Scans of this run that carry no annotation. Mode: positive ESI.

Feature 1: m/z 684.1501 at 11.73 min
 m/z (Th)     Abund
-------------------
  207.032      23.4
  221.083      34.0
  267.002      10.9
  281.054      20.9
  341.019     100.0
  341.037      16.4
  342.020      17.4
  343.020      10.3
  355.069      41.3
  429.096      27.4

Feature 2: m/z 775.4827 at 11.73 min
 m/z (Th)     Abund
-------------------
  183.057      21.7
  321.173      19.2
  339.276      34.5
  447.305      19.7
  519.366      19.7
  521.306     100.0
  522.326      25.2
  532.443      15.3
  547.384      22.2
  620.683      16.3

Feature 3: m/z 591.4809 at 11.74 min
 m/z (Th)     Abund
-------------------
  176.082     100.0
  306.225      43.4
  336.270      67.9
  351.157      88.7
  366.266      56.6
  386.194      45.3
  391.201      49.1
  393.286      45.3
  428.329      69.8
  472.439      39.6

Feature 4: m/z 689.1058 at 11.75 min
 m/z (Th)     Abund
-------------------
  221.086      93.3
  241.261      44.6
  311.280      48.6
  320.229      74.3
  343.025     100.0
  418.317      45.9
  431.028      59.4
  463.307      43.2
  573.075      56.7
  676.936      59.4

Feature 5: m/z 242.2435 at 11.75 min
 m/z (Th)     Abund
-------------------
  161.020      69.0
  163.144      96.6
  174.009      86.2
  183.133      86.2
  200.977      72.4
  204.060     100.0
  208.177      65.5
  227.161      86.2
  227.193      75.9

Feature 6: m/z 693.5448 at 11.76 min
 m/z (Th)     Abund
-------------------
  169.104      13.4
  292.306      17.0
  311.295     100.0
  363.269      23.7
  408.326      14.4
  437.320      17.0
  449.206      12.9
  471.291      14.9
  542.031      12.4
  656.596      22.1

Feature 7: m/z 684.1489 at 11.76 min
 m/z (Th)     Abund
-------------------
  207.036      11.8
  221.084      26.0
  281.053      10.4
  341.019     100.0
  342.011       9.3
  342.024      18.2
  343.014      15.5
  355.070      27.2
  356.071      13.7
  429.093      22.1

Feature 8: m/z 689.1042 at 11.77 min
 m/z (Th)     Abund
-------------------
  269.246      39.6
  341.018      37.6
  343.026     100.0
  357.079      35.7
  359.085      43.6
  537.492      38.6
  537.570      42.6
  559.467      51.5
  648.557      37.6
  670.603      41.6

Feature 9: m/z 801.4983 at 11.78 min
 m/z (Th)     Abund
-------------------
  225.230       7.0
  245.226       7.4
  492.409       6.1
  521.296      37.2
  521.313     100.0
  522.313       6.1
  522.329       7.8
  523.324       7.1
  558.477      10.0
  610.644       6.5

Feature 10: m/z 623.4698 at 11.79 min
 m/z (Th)     Abund
-------------------
  179.111      89.2
  185.104      75.7
  211.155      75.7
  283.263      56.8
  287.155      86.5
  310.056     100.0
  337.150      73.0
  415.291      62.2
  437.339      62.2
  604.324      59.5

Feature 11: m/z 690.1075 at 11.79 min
 m/z (Th)     Abund
-------------------
  235.217      58.3
  273.283      61.9
  309.287      83.1
  313.311      53.0
  537.484      79.6
  605.499      72.5
  649.515      54.8
  652.513      60.1
  688.513      65.4
  688.537     100.0

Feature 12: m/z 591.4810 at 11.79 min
 m/z (Th)     Abund
-------------------
  430.345      17.4
  435.300      14.2
  472.291      15.5
  480.317      43.3
  519.426      16.8
  521.415      14.2
  553.371      16.1
  558.491      27.1
  566.227      22.0
  591.480     100.0

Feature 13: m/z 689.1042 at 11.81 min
 m/z (Th)     Abund
-------------------
  270.246      54.2
  343.024      61.4
  344.013      55.1
  345.018     100.0
  375.252      39.3
  432.090      35.5
  435.311      38.3
  559.468      53.3
  560.496      34.6
  634.617      41.1

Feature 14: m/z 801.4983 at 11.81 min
 m/z (Th)     Abund
-------------------
  183.069      22.7
  340.297      20.8
  383.268      18.5
  519.287      67.6
  519.315      84.7
  519.346      19.5
  521.314     100.0
  523.327      88.5
  524.331      43.1
  524.663      17.6

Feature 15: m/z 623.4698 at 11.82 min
 m/z (Th)     Abund
-------------------
  263.175     100.0
  269.238      49.2
  297.288      45.9
  300.195      44.2
  397.249      52.4
  476.463      62.3
  548.435      45.9
  580.444      42.6
  583.521      55.7
  619.885      42.6

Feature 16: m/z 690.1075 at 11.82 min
 m/z (Th)     Abund
-------------------
  211.764      59.0
  250.252      62.3
  344.033      50.8
  402.017      78.7
  529.375      59.0
  556.464      65.6
  559.474     100.0
  578.890      68.9
  676.600      77.1
  688.593      59.0

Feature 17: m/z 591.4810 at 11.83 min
 m/z (Th)     Abund
-------------------
  207.213      45.2
  309.321      64.2
  412.313      43.8
  454.412      68.6
  475.955      43.8
  477.254      56.9
  549.490      73.0
  553.498      39.4
  556.617      39.4
  591.476     100.0

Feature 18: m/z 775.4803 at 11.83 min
 m/z (Th)     Abund
-------------------
  313.280       6.4
  419.332       3.5
  475.333       3.3
  497.314      51.6
  498.308       9.8
  499.316       5.5
  519.296     100.0
  519.317      32.5
  520.296      24.7
  520.328       4.0

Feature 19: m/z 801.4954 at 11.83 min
 m/z (Th)     Abund
-------------------
  519.297     100.0
  519.325      21.1
  520.287      12.8
  520.311      19.7
  521.300       7.4
  521.316       8.0
  523.296       9.7
  523.329      85.6
  523.363       7.8
  524.339       9.8

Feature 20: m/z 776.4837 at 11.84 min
 m/z (Th)     Abund
-------------------
  335.253      11.6
  497.302      20.2
  497.317      56.0
  497.345      13.7
  498.318      10.8
  519.296     100.0
  519.320      25.8
  520.301      35.6
  520.327       9.0
  692.520       5.6

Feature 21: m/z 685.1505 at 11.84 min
 m/z (Th)     Abund
-------------------
  207.036      15.7
  221.083      30.7
  267.001      13.1
  281.051      22.9
  341.019     100.0
  342.023      40.5
  343.016      17.9
  355.070      22.9
  356.067      11.7
  429.090      13.3

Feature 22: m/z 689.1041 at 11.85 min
 m/z (Th)     Abund
-------------------
  343.019      84.8
  344.021      50.5
  345.011      66.7
  359.074      38.1
  375.264      44.7
  431.114      29.5
  433.286      74.3
  490.268     100.0
  573.454      30.5
  598.015      31.4

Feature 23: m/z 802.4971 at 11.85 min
 m/z (Th)     Abund
-------------------
  339.291       6.5
  519.295     100.0
  519.326       9.7
  520.290      18.3
  520.306       7.4
  522.318       4.4
  523.313      16.4
  523.338      37.9
  524.319      19.2
  525.343       4.7

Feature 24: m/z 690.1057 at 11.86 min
 m/z (Th)     Abund
-------------------
  162.100      39.5
  238.228      46.5
  265.184      53.5
  317.254      39.5
  342.013      34.9
  345.014     100.0
  376.318      57.0
  433.291      44.2
  440.098      38.4
  560.429      52.3

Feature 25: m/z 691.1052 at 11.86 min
 m/z (Th)     Abund
-------------------
  193.077      37.7
  309.110      36.4
  309.293      36.4
  345.010      41.6
  484.361      41.6
  560.508     100.0
  607.407      48.1
  616.525      36.4
  689.591      36.4
  691.099      50.6

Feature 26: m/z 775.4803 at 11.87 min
 m/z (Th)     Abund
-------------------
  243.091      13.8
  475.330      17.0
  497.309      91.7
  497.332      26.6
  498.336      32.7
  499.306      14.6
  519.279      36.3
  519.307     100.0
  520.296      22.6
  773.637      12.8

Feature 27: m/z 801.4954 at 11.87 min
 m/z (Th)     Abund
-------------------
  243.108       3.1
  335.264       5.1
  339.298       6.0
  519.299     100.0
  519.356       3.8
  520.268       3.2
  520.295      21.2
  523.328      79.9
  524.337      15.9
  525.331       6.2

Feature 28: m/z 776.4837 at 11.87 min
 m/z (Th)     Abund
-------------------
  198.052      18.0
  203.068      26.8
  497.309      57.4
  498.317      31.7
  519.287     100.0
  519.309      64.2
  519.334      20.1
  520.276      23.4
  520.292      55.6
  577.317      28.4

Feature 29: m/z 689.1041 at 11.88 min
 m/z (Th)     Abund
-------------------
  183.876      63.6
  209.029      69.1
  223.091      92.8
  342.276      72.7
  344.021      65.4
  404.980      76.4
  449.344     100.0
  487.812      80.0
  639.712      83.6
  656.597      91.0

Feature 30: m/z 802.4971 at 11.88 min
 m/z (Th)     Abund
-------------------
  336.274       5.6
  390.236       4.5
  519.297     100.0
  520.289      16.1
  522.299       4.8
  523.327      72.2
  523.359       9.3
  524.326      11.0
  524.344      16.2
  525.344       4.0

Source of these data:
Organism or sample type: Zostera marina
Study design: Eelgrass (Zostera marina) leaf surface and whole tissue metabolites were compared across extraction methods by LC-MS/MS to understand chemical defence against epiphytic yeasts. Surface extracts were obtained by C18 adsorption or isopropanol dipping, and whole leaf extracts by methanol extraction before and after surface removal.
This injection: method: UPLC-QTOF DDA MS/MS, 1 uL injection; extract: surface-free whole leaf, methanol ASE; material: leaf
Dataset: Zostera 171106 CDWpeak 150-1200mz
